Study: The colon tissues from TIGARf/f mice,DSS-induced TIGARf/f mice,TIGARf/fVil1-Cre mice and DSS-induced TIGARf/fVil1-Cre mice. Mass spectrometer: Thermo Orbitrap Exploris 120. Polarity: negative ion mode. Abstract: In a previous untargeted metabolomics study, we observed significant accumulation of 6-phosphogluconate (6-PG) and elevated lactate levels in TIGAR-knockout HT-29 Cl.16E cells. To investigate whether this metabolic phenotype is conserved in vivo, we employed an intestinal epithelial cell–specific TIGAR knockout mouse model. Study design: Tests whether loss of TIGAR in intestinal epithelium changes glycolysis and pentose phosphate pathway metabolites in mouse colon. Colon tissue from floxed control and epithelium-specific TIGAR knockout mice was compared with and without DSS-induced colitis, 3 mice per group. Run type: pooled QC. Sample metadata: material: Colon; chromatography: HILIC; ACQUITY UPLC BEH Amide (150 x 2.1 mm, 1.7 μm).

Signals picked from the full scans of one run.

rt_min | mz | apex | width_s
1.41 | 305.023 | 7.8e5 | 7
1.41 | 223.020 | 5.9e5 | 7
1.41 | 387.026 | 5.1e5 | 6
1.41 | 463.012 | 2.4e5 | 5
1.41 | 469.029 | 2.0e5 | 5
1.41 | 117.019 | 2.0e5 | 1
1.41 | 427.321 | 1.9e5 | 1
1.41 | 95.025 | 8.2e5 | 1
1.41 | 297.134 | 4.0e5 | 1
1.41 | 381.009 | 3.6e5 | 5
1.41 | 124.002 | 2.4e5 | 7
1.41 | 307.998 | 1.8e5 | 7
1.41 | 192.959 | 1.8e5 | 6
1.41 | 382.128 | 1.7e5 | 1
1.41 | 390.000 | 1.6e5 | 3
1.42 | 143.991 | 1.1e6 | 47
1.42 | 299.006 | 7.8e5 | 6
1.42 | 747.518 | 5.4e5 | 5
1.42 | 232.025 | 4.0e5 | 14
1.42 | 116.973 | 3.5e5 | 6
1.42 | 189.067 | 2.6e5 | 1
1.42 | 283.028 | 2.3e5 | 5
1.42 | 225.995 | 2.0e5 | 7
1.42 | 202.987 | 1.8e5 | 5
1.42 | 119.994 | 1.8e5 | 5
1.42 | 127.001 | 1.6e5 | 3
1.42 | 336.910 | 1.6e5 | 1
1.42 | 338.122 | 1.6e5 | 2
1.42 | 119.947 | 5.3e5 | 6
1.42 | 172.958 | 3.1e5 | 2
1.42 | 154.947 | 2.9e5 | 2
1.42 | 232.925 | 2.3e5 | 2
1.42 | 276.943 | 2.1e5 | 2
1.42 | 187.051 | 2.0e5 | 5
1.42 | 488.236 | 2.0e5 | 1
1.42 | 254.961 | 1.7e5 | 1
1.42 | 314.928 | 1.7e5 | 1
1.42 | 358.946 | 1.6e5 | 3
1.42 | 372.184 | 1.6e5 | 1
1.43 | 182.046 | 1.8e5 | 3
